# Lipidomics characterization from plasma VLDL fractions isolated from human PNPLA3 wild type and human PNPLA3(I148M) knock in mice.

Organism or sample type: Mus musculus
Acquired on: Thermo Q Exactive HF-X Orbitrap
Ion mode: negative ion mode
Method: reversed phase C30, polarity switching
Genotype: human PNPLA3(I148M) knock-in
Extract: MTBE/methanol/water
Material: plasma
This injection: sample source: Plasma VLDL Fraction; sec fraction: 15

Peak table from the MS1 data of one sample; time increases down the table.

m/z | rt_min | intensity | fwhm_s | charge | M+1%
375.164 | 17.65 | 7.0e4 | 11 | - | -
208.073 | 17.67 | 6.1e4 | 13 | - | -
224.977 | 17.68 | 1.6e5 | 18 | - | -
552.942 | 17.68 | 8.3e4 | 9 | - | -
536.864 | 17.68 | 7.8e4 | 33 | - | -
690.956 | 17.68 | 7.1e4 | 28 | - | -
920.951 | 17.68 | 5.8e4 | 7 | - | -
287.069 | 17.70 | 9.6e4 | 53 | - | -
228.964 | 17.70 | 6.7e4 | 11 | - | -
540.508 | 17.70 | 6.2e4 | 6 | - | -
266.910 | 17.71 | 7.9e4 | 8 | - | -
616.871 | 17.71 | 7.5e4 | 7 | - | -
288.936 | 17.71 | 7.4e4 | 7 | - | -
228.983 | 17.71 | 6.4e4 | 8 | - | -
342.053 | 17.72 | 8.4e4 | 11 | - | -
468.451 | 17.72 | 7.9e4 | 47 | - | -
743.595 | 17.74 | 6.6e4 | 10 | - | -
208.049 | 17.74 | 6.5e4 | 10 | - | -
514.894 | 17.75 | 1.3e5 | 34 | - | -
536.929 | 17.75 | 1.2e5 | 9 | - | -
249.010 | 17.75 | 1.1e5 | 11 | - | -
567.537 | 17.75 | 8.3e4 | 18 | - | -
241.095 | 17.75 | 7.8e4 | 9 | - | -
249.214 | 17.77 | 1.0e5 | 4 | - | -
582.909 | 17.77 | 8.5e4 | 20 | - | -
285.909 | 17.77 | 8.4e4 | 41 | - | -
770.961 | 17.77 | 8.2e4 | 31 | - | -
390.872 | 17.77 | 6.1e4 | 9 | - | -
496.483 | 17.78 | 7.0e4 | 14 | - | -
238.008 | 17.80 | 6.9e4 | 10 | - | -
259.936 | 17.83 | 9.8e4 | 8 | - | -
781.609 | 17.83 | 7.9e4 | 9 | - | -
341.159 | 17.83 | 5.9e4 | 8 | - | -
245.989 | 17.84 | 8.1e4 | 22 | - | -
224.976 | 17.86 | 1.5e5 | 6 | - | -
235.919 | 17.86 | 8.8e4 | 20 | - | -
500.907 | 17.86 | 8.3e4 | 14 | - | -
640.811 | 17.86 | 7.4e4 | 8 | - | -
514.922 | 17.86 | 5.9e4 | 6 | - | -
590.898 | 17.86 | 5.9e4 | 11 | - | -
232.932 | 17.87 | 1.2e5 | 47 | - | -
397.369 | 17.87 | 5.9e4 | 11 | - | -
236.106 | 17.87 | 5.6e4 | 9 | - | -
556.501 | 17.89 | 7.6e4 | 18 | - | -
758.942 | 17.89 | 7.5e4 | 10 | - | -
624.859 | 17.90 | 8.2e4 | 19 | - | -
762.603 | 17.90 | 8.1e4 | 40 | - | -
329.158 | 17.90 | 6.7e4 | 4 | - | -
400.109 | 17.90 | 5.2e4 | 9 | - | -
250.160 | 17.91 | 9.3e4 | 66 | - | -
288.936 | 17.91 | 6.7e4 | 9 | - | -
386.130 | 17.93 | 8.7e4 | 11 | - | -
573.891 | 17.93 | 5.4e4 | 7 | - | -
317.966 | 17.94 | 8.7e4 | 44 | - | -
328.904 | 17.94 | 7.4e4 | 13 | - | -
485.420 | 17.94 | 5.1e4 | 5 | - | -
719.587 | 17.96 | 7.9e4 | 9 | - | -
482.957 | 17.97 | 9.2e4 | 40 | - | -
537.526 | 17.97 | 8.6e4 | 27 | - | -
528.470 | 17.97 | 8.2e4 | 24 | - | -
372.127 | 17.97 | 7.2e4 | 17 | - | -
209.927 | 17.97 | 5.5e4 | 6 | - | -
249.014 | 17.99 | 8.7e4 | 17 | - | -
304.915 | 17.99 | 8.5e4 | 16 | - | -
413.091 | 17.99 | 8.0e4 | 24 | - | -
238.932 | 17.99 | 7.7e4 | 9 | - | -
247.794 | 17.99 | 7.5e4 | 11 | - | -
325.956 | 17.99 | 6.7e4 | 8 | - | -
510.497 | 17.99 | 6.6e4 | 14 | - | -
772.960 | 17.99 | 5.8e4 | 8 | - | -
208.049 | 17.99 | 5.3e4 | 12 | - | -
224.977 | 18.00 | 1.6e5 | 4 | - | -
280.090 | 18.00 | 1.2e5 | 126 | - | -
439.889 | 18.00 | 7.5e4 | 16 | - | -
471.943 | 18.00 | 5.6e4 | 11 | - | -
200.919 | 18.02 | 1.7e5 | 24 | - | -
551.541 | 18.02 | 9.3e4 | 34 | - | -
565.556 | 18.02 | 8.5e4 | 4 | - | -
236.930 | 18.03 | 1.3e5 | 42 | - | -
248.827 | 18.03 | 1.0e5 | 11 | - | -
219.098 | 18.05 | 6.2e4 | 11 | - | -
244.107 | 18.05 | 5.3e4 | 6 | - | -
212.988 | 18.05 | 5.1e4 | 9 | - | -
249.119 | 18.06 | 9.8e4 | 29 | - | -
278.111 | 18.06 | 9.3e4 | 25 | - | -
536.864 | 18.06 | 7.9e4 | 20 | - | -
414.985 | 18.06 | 5.2e4 | 6 | - | -
287.070 | 18.08 | 8.1e4 | 17 | - | -
658.820 | 18.08 | 4.5e4 | 5 | - | -
249.052 | 18.09 | 1.9e5 | 7 | - | -
414.125 | 18.09 | 9.5e4 | 51 | - | -
399.960 | 18.09 | 8.6e4 | 53 | - | -
342.053 | 18.09 | 8.3e4 | 13 | - | -
264.934 | 18.09 | 8.2e4 | 49 | - | -
241.095 | 18.11 | 7.5e4 | 22 | - | -
455.411 | 18.11 | 6.8e4 | 21 | - | -
595.569 | 18.12 | 6.3e4 | 8 | - | -
301.525 | 18.14 | 6.6e4 | 29 | - | -
260.916 | 18.15 | 1.0e5 | 49 | - | -
225.897 | 18.15 | 9.2e4 | 18 | - | -
294.179 | 18.15 | 8.2e4 | 14 | - | -
772.958 | 18.15 | 8.0e4 | 19 | - | -
262.989 | 18.15 | 7.1e4 | 8 | - | -
375.164 | 18.15 | 6.7e4 | 20 | - | -
313.046 | 18.15 | 4.8e4 | 8 | - | -
425.400 | 18.16 | 1.1e5 | 33 | - | -
484.955 | 18.16 | 9.8e4 | 11 | - | -
247.795 | 18.16 | 7.3e4 | 4 | - | -
259.936 | 18.18 | 8.8e4 | 18 | - | -
624.859 | 18.19 | 8.2e4 | 30 | - | -
273.120 | 18.19 | 6.3e4 | 4 | - | -
257.125 | 18.19 | 5.0e4 | 8 | - | -
428.101 | 18.21 | 7.7e4 | 28 | - | -
209.926 | 18.21 | 5.9e4 | 7 | - | -
385.939 | 18.21 | 5.2e4 | 11 | - | -
793.630 | 18.22 | 8.3e4 | 15 | - | -
485.162 | 18.22 | 6.3e4 | 14 | - | -
736.587 | 18.22 | 5.6e4 | 4 | - | -
250.981 | 18.24 | 1.3e5 | 103 | - | -
468.451 | 18.24 | 6.3e4 | 14 | - | -
329.158 | 18.25 | 1.0e5 | 55 | - | -
652.829 | 18.25 | 1.0e5 | 41 | - | -
524.514 | 18.25 | 7.6e4 | 12 | - | -
393.943 | 18.25 | 5.7e4 | 13 | - | -
212.988 | 18.27 | 5.4e4 | 11 | - | -
556.501 | 18.28 | 9.2e4 | 16 | - | -
247.795 | 18.28 | 8.0e4 | 13 | - | -
235.919 | 18.28 | 7.1e4 | 17 | - | -
540.924 | 18.28 | 6.8e4 | 8 | - | -
411.385 | 18.28 | 6.3e4 | 19 | - | -
482.466 | 18.30 | 8.8e4 | 22 | - | -
203.020 | 18.30 | 8.5e4 | 24 | - | -
552.943 | 18.30 | 7.1e4 | 13 | - | -
595.568 | 18.30 | 6.4e4 | 8 | - | -
249.214 | 18.31 | 9.4e4 | 18 | - | -
315.082 | 18.31 | 8.3e4 | 27 | - | -
306.920 | 18.33 | 8.7e4 | 50 | - | -
719.587 | 18.33 | 8.6e4 | 28 | - | -
241.095 | 18.33 | 4.8e4 | 17 | - | -
218.078 | 18.34 | 9.1e4 | 66 | - | -
541.483 | 18.34 | 6.8e4 | 8 | - | -
701.585 | 18.36 | 1.0e5 | 43 | - | -
300.977 | 18.36 | 7.2e4 | 8 | - | -
534.931 | 18.37 | 6.1e4 | 8 | - | -
249.010 | 18.39 | 1.4e5 | 9 | - | -
500.439 | 18.39 | 7.9e4 | 28 | - | -
920.952 | 18.39 | 6.9e4 | 11 | - | -
209.926 | 18.39 | 6.6e4 | 17 | - | -
219.098 | 18.39 | 6.1e4 | 13 | - | -
208.050 | 18.40 | 6.7e4 | 10 | - | -
253.089 | 18.40 | 6.4e4 | 7 | - | -
709.647 | 18.42 | 9.7e4 | 66 | - | -
550.945 | 18.42 | 8.8e4 | 34 | - | -
245.989 | 18.42 | 8.2e4 | 28 | - | -
372.127 | 18.42 | 8.1e4 | 13 | - | -
342.054 | 18.42 | 6.6e4 | 12 | - | -
758.944 | 18.42 | 5.5e4 | 7 | - | -
337.907 | 18.43 | 9.6e4 | 36 | - | -
610.843 | 18.45 | 8.3e4 | 12 | - | -
304.914 | 18.45 | 6.7e4 | 16 | - | -
543.028 | 18.45 | 6.0e4 | 11 | - | -
1079.859 | 18.46 | 1.8e5 | 6 | 1 | 73
496.483 | 18.46 | 7.7e4 | 25 | - | -
1029.871 | 18.46 | 7.7e4 | 18 | - | -
485.420 | 18.46 | 7.5e4 | 16 | - | -
467.948 | 18.48 | 9.7e4 | 27 | - | -
482.957 | 18.48 | 7.0e4 | 12 | - | -
331.113 | 18.48 | 6.4e4 | 7 | - | -
991.903 | 18.49 | 1.1e5 | 12 | - | -
582.882 | 18.49 | 9.6e4 | 27 | - | -
362.941 | 18.49 | 8.9e4 | 75 | - | -
525.491 | 18.49 | 7.5e4 | 12 | - | -
582.908 | 18.49 | 6.2e4 | 4 | - | -
384.084 | 18.49 | 6.2e4 | 8 | - | -
430.929 | 18.49 | 5.9e4 | 6 | - | -
317.966 | 18.52 | 9.4e4 | 27 | - | -
793.630 | 18.52 | 7.1e4 | 17 | - | -
224.979 | 18.53 | 1.4e5 | 32 | - | -
468.942 | 18.53 | 1.3e5 | 24 | - | -
212.911 | 18.55 | 1.7e5 | 6 | - | -
248.730 | 18.55 | 1.6e5 | 12 | - | -
539.505 | 18.55 | 1.5e5 | 82 | 1 | 50
249.214 | 18.55 | 1.3e5 | 5 | - | -
443.151 | 18.55 | 1.2e5 | 52 | - | -
230.098 | 18.55 | 9.5e4 | 77 | - | -
228.964 | 18.55 | 6.0e4 | 12 | - | -
458.895 | 18.55 | 4.9e4 | 7 | - | -
203.021 | 18.56 | 9.1e4 | 68 | - | -
358.086 | 18.56 | 9.0e4 | 12 | - | -
428.101 | 18.58 | 7.1e4 | 12 | - | -
292.090 | 18.58 | 7.0e4 | 20 | - | -
595.568 | 18.58 | 6.0e4 | 7 | - | -
334.898 | 18.58 | 5.3e4 | 6 | - | -
538.926 | 18.60 | 1.1e5 | 48 | - | -
250.964 | 18.61 | 9.0e4 | 29 | - | -
244.107 | 18.61 | 7.9e4 | 27 | - | -
552.942 | 18.61 | 6.9e4 | 9 | - | -
439.889 | 18.61 | 6.6e4 | 5 | - | -
536.929 | 18.64 | 1.0e5 | 37 | - | -
513.452 | 18.64 | 9.4e4 | 21 | - | -
249.118 | 18.64 | 8.5e4 | 36 | - | -
248.932 | 18.64 | 8.4e4 | 11 | - | -
427.157 | 18.65 | 7.4e4 | 16 | - | -
390.872 | 18.65 | 6.6e4 | 8 | - | -
346.997 | 18.65 | 6.3e4 | 14 | - | -
224.975 | 18.67 | 1.5e5 | 60 | - | -
482.958 | 18.68 | 6.5e4 | 4 | - | -
315.082 | 18.70 | 7.7e4 | 4 | - | -
397.369 | 18.70 | 6.4e4 | 12 | - | -
540.858 | 18.71 | 9.3e4 | 64 | - | -
582.882 | 18.71 | 7.7e4 | 12 | - | -
286.116 | 18.71 | 5.3e4 | 9 | - | -
287.069 | 18.73 | 1.1e5 | 39 | - | -
550.881 | 18.73 | 1.0e5 | 15 | - | -
344.091 | 18.73 | 9.5e4 | 10 | - | -
229.108 | 18.73 | 6.9e4 | 26 | - | -
235.919 | 18.73 | 6.6e4 | 11 | - | -
492.856 | 18.73 | 5.5e4 | 5 | - | -
231.049 | 18.74 | 7.4e4 | 72 | - | -
411.385 | 18.74 | 5.3e4 | 5 | - | -
538.529 | 18.74 | 4.5e4 | 4 | - | -
840.946 | 18.76 | 1.0e5 | 48 | - | -
264.934 | 18.76 | 9.1e4 | 34 | - | -
690.956 | 18.76 | 8.2e4 | 26 | - | -
228.905 | 18.76 | 7.0e4 | 9 | - | -
553.522 | 18.76 | 6.9e4 | 11 | - | -
472.936 | 18.76 | 5.8e4 | 6 | - | -
238.008 | 18.76 | 5.7e4 | 9 | - | -
385.939 | 18.77 | 7.5e4 | 14 | - | -
731.622 | 18.77 | 7.2e4 | 6 | - | -
204.970 | 18.77 | 5.4e4 | 9 | - | -
331.113 | 18.79 | 8.8e4 | 15 | - | -
249.214 | 18.80 | 9.5e4 | 7 | - | -
550.945 | 18.80 | 7.3e4 | 7 | - | -
762.602 | 18.82 | 8.4e4 | 58 | - | -
568.893 | 18.84 | 9.4e4 | 8 | - | -
292.090 | 18.84 | 6.9e4 | 5 | - | -
278.111 | 18.86 | 1.3e5 | 48 | - | -
357.116 | 18.86 | 1.1e5 | 20 | - | -
208.073 | 18.86 | 1.0e5 | 32 | - | -
656.822 | 18.86 | 8.9e4 | 5 | - | -
365.135 | 18.86 | 7.2e4 | 12 | - | -
247.795 | 18.86 | 6.7e4 | 22 | - | -
524.513 | 18.86 | 6.4e4 | 16 | - | -
249.009 | 18.88 | 1.5e5 | 14 | - | -
595.568 | 18.88 | 9.3e4 | 13 | - | -
229.108 | 18.89 | 6.8e4 | 6 | - | -
413.091 | 18.91 | 9.8e4 | 47 | - | -
315.082 | 18.91 | 8.6e4 | 11 | - | -
554.874 | 18.92 | 9.4e4 | 15 | - | -
285.909 | 18.92 | 7.8e4 | 15 | - | -
496.483 | 18.93 | 7.9e4 | 27 | - | -
624.859 | 18.95 | 9.5e4 | 9 | - | -
731.623 | 18.95 | 8.7e4 | 13 | - | -
652.829 | 18.95 | 7.1e4 | 8 | - | -
337.906 | 18.95 | 7.0e4 | 9 | - | -
397.369 | 18.95 | 6.2e4 | 8 | - | -
232.932 | 18.96 | 1.4e5 | 45 | - | -
248.829 | 18.96 | 1.1e5 | 52 | - | -
213.099 | 18.96 | 8.8e4 | 13 | - | -
719.587 | 18.96 | 8.1e4 | 18 | - | -
314.109 | 18.96 | 7.7e4 | 7 | - | -
323.036 | 18.96 | 7.5e4 | 19 | - | -
772.958 | 18.96 | 7.3e4 | 6 | - | -
525.471 | 18.96 | 6.7e4 | 17 | - | -
550.945 | 18.96 | 6.3e4 | 14 | - | -
390.871 | 18.98 | 5.5e4 | 8 | - | -
209.926 | 18.98 | 5.0e4 | 8 | - | -
442.895 | 19.01 | 6.2e4 | 15 | - | -
250.160 | 19.02 | 1.2e5 | 25 | - | -
367.907 | 19.02 | 9.3e4 | 25 | - | -
294.954 | 19.04 | 1.6e5 | 39 | - | -
260.916 | 19.04 | 9.8e4 | 25 | - | -
304.127 | 19.04 | 8.5e4 | 10 | - | -
342.053 | 19.05 | 6.4e4 | 9 | - | -
455.411 | 19.05 | 5.4e4 | 8 | - | -
550.880 | 19.07 | 1.1e5 | 6 | - | -
656.823 | 19.07 | 9.0e4 | 22 | - | -
586.839 | 19.07 | 6.1e4 | 5 | - | -
510.498 | 19.08 | 9.5e4 | 53 | - | -
568.893 | 19.08 | 8.3e4 | 30 | - | -
456.898 | 19.08 | 4.5e4 | 4 | - | -
202.918 | 19.10 | 1.1e5 | 49 | - | -
536.929 | 19.10 | 1.0e5 | 19 | - | -
273.121 | 19.10 | 1.0e5 | 5 | - | -
485.421 | 19.10 | 8.4e4 | 40 | - | -
421.943 | 19.11 | 6.4e4 | 6 | - | -
315.082 | 19.13 | 1.0e5 | 70 | - | -
482.958 | 19.13 | 9.0e4 | 11 | - | -
208.049 | 19.13 | 7.0e4 | 9 | - | -
285.968 | 19.16 | 7.8e4 | 7 | - | -
292.090 | 19.17 | 1.1e5 | 33 | - | -
736.585 | 19.17 | 8.6e4 | 18 | - | -
425.401 | 19.17 | 7.2e4 | 13 | - | -
245.989 | 19.19 | 7.5e4 | 12 | - | -
374.907 | 19.19 | 7.2e4 | 17 | - | -
397.369 | 19.19 | 6.6e4 | 12 | - | -
396.892 | 19.20 | 9.8e4 | 102 | - | -
225.897 | 19.20 | 8.7e4 | 32 | - | -
442.895 | 19.20 | 6.3e4 | 4 | - | -
403.159 | 19.20 | 5.8e4 | 10 | - | -
229.916 | 19.21 | 7.4e4 | 9 | - | -
514.894 | 19.23 | 1.1e5 | 25 | - | -
385.939 | 19.23 | 7.6e4 | 16 | - | -
467.948 | 19.23 | 7.0e4 | 25 | - | -
262.124 | 19.23 | 6.9e4 | 10 | - | -
737.583 | 19.23 | 6.0e4 | 8 | - | -
400.109 | 19.23 | 4.9e4 | 10 | - | -
224.978 | 19.24 | 1.4e5 | 11 | - | -
249.214 | 19.24 | 9.3e4 | 11 | - | -
346.997 | 19.24 | 5.7e4 | 5 | - | -
317.966 | 19.26 | 1.1e5 | 30 | - | -
244.107 | 19.26 | 8.1e4 | 19 | - | -
543.027 | 19.26 | 7.4e4 | 19 | - | -
567.537 | 19.27 | 1.6e5 | 62 | - | -
484.955 | 19.27 | 1.0e5 | 17 | - | -
690.955 | 19.27 | 9.8e4 | 15 | - | -
607.604 | 19.27 | 7.1e4 | 12 | - | -
247.794 | 19.27 | 6.9e4 | 26 | - | -
920.953 | 19.27 | 5.7e4 | 9 | - | -
582.881 | 19.27 | 5.5e4 | 14 | - | -
439.889 | 19.29 | 9.6e4 | 19 | - | -
372.127 | 19.29 | 8.4e4 | 31 | - | -
731.623 | 19.30 | 1.1e5 | 16 | - | -
524.513 | 19.32 | 9.8e4 | 56 | - | -
667.625 | 19.32 | 9.2e4 | 13 | - | -
231.048 | 19.32 | 8.2e4 | 42 | - | -
241.095 | 19.33 | 9.6e4 | 54 | - | -
540.858 | 19.33 | 9.0e4 | 84 | - | -
624.860 | 19.33 | 7.5e4 | 18 | - | -
582.909 | 19.33 | 7.1e4 | 24 | - | -
209.927 | 19.33 | 6.9e4 | 11 | - | -
550.945 | 19.33 | 6.7e4 | 8 | - | -
266.910 | 19.35 | 7.2e4 | 30 | - | -
250.964 | 19.35 | 6.3e4 | 6 | - | -
294.179 | 19.35 | 6.2e4 | 7 | - | -
238.932 | 19.36 | 1.0e5 | 24 | - | -
264.095 | 19.36 | 6.7e4 | 18 | - | -
301.526 | 19.36 | 6.6e4 | 10 | - | -
236.106 | 19.36 | 5.0e4 | 7 | - | -
208.073 | 19.38 | 6.8e4 | 5 | - | -
262.990 | 19.38 | 6.7e4 | 11 | - | -
239.903 | 19.38 | 6.6e4 | 7 | - | -
540.509 | 19.39 | 4.7e4 | 6 | - | -
300.082 | 19.41 | 1.0e5 | 168 | - | -
331.113 | 19.41 | 7.0e4 | 4 | - | -
229.108 | 19.41 | 6.9e4 | 10 | - | -
386.130 | 19.42 | 8.6e4 | 23 | - | -
315.142 | 19.43 | 8.8e4 | 8 | - | -
482.958 | 19.43 | 5.1e4 | 7 | - | -
656.885 | 19.45 | 6.5e4 | 7 | - | -
219.098 | 19.45 | 6.1e4 | 15 | - | -
375.164 | 19.46 | 8.0e4 | 11 | - | -
208.049 | 19.46 | 6.8e4 | 19 | - | -
374.907 | 19.46 | 6.7e4 | 5 | - | -
552.943 | 19.46 | 5.9e4 | 7 | - | -
249.118 | 19.48 | 9.2e4 | 25 | - | -
385.939 | 19.48 | 7.7e4 | 19 | - | -
656.823 | 19.48 | 7.3e4 | 13 | - | -
709.647 | 19.49 | 1.1e5 | 51 | - | -
245.989 | 19.49 | 8.5e4 | 9 | - | -
758.942 | 19.49 | 8.3e4 | 20 | - | -
337.907 | 19.49 | 6.7e4 | 13 | - | -
500.907 | 19.51 | 7.1e4 | 15 | - | -
235.919 | 19.51 | 5.6e4 | 4 | - | -
582.882 | 19.51 | 5.0e4 | 4 | - | -
260.916 | 19.52 | 8.7e4 | 11 | - | -
262.124 | 19.52 | 7.3e4 | 28 | - | -
227.982 | 19.52 | 6.0e4 | 6 | - | -
455.152 | 19.55 | 8.0e4 | 7 | - | -
457.167 | 19.55 | 7.7e4 | 6 | - | -
301.525 | 19.55 | 7.6e4 | 25 | - | -
250.160 | 19.55 | 7.2e4 | 7 | - | -
731.623 | 19.58 | 9.8e4 | 19 | - | -
514.894 | 19.58 | 8.4e4 | 16 | - | -
253.089 | 19.58 | 7.9e4 | 8 | - | -
743.596 | 19.58 | 6.6e4 | 5 | - | -
455.412 | 19.58 | 6.4e4 | 14 | - | -
538.926 | 19.60 | 1.1e5 | 90 | - | -
212.911 | 19.60 | 1.0e5 | 7 | - | -
249.214 | 19.61 | 1.0e5 | 21 | - | -
266.910 | 19.61 | 8.4e4 | 30 | - | -
248.730 | 19.62 | 1.6e5 | 48 | - | -
224.977 | 19.62 | 1.5e5 | 21 | - | -
249.120 | 19.62 | 8.5e4 | 8 | - | -
248.828 | 19.64 | 9.6e4 | 55 | - | -
225.897 | 19.64 | 6.2e4 | 11 | - | -
756.946 | 19.65 | 1.2e5 | 17 | - | -
425.400 | 19.67 | 9.3e4 | 48 | - | -
386.130 | 19.67 | 7.1e4 | 7 | - | -
514.921 | 19.68 | 5.6e4 | 6 | - | -
484.955 | 19.70 | 1.0e5 | 41 | - | -
439.889 | 19.70 | 7.0e4 | 7 | - | -
552.544 | 19.70 | 6.8e4 | 6 | - | -
510.498 | 19.70 | 5.8e4 | 8 | - | -
313.047 | 19.71 | 9.1e4 | 109 | - | -
384.084 | 19.71 | 9.1e4 | 17 | - | -
458.895 | 19.71 | 6.8e4 | 5 | - | -
652.828 | 19.71 | 6.7e4 | 10 | - | -
471.146 | 19.71 | 6.5e4 | 7 | - | -
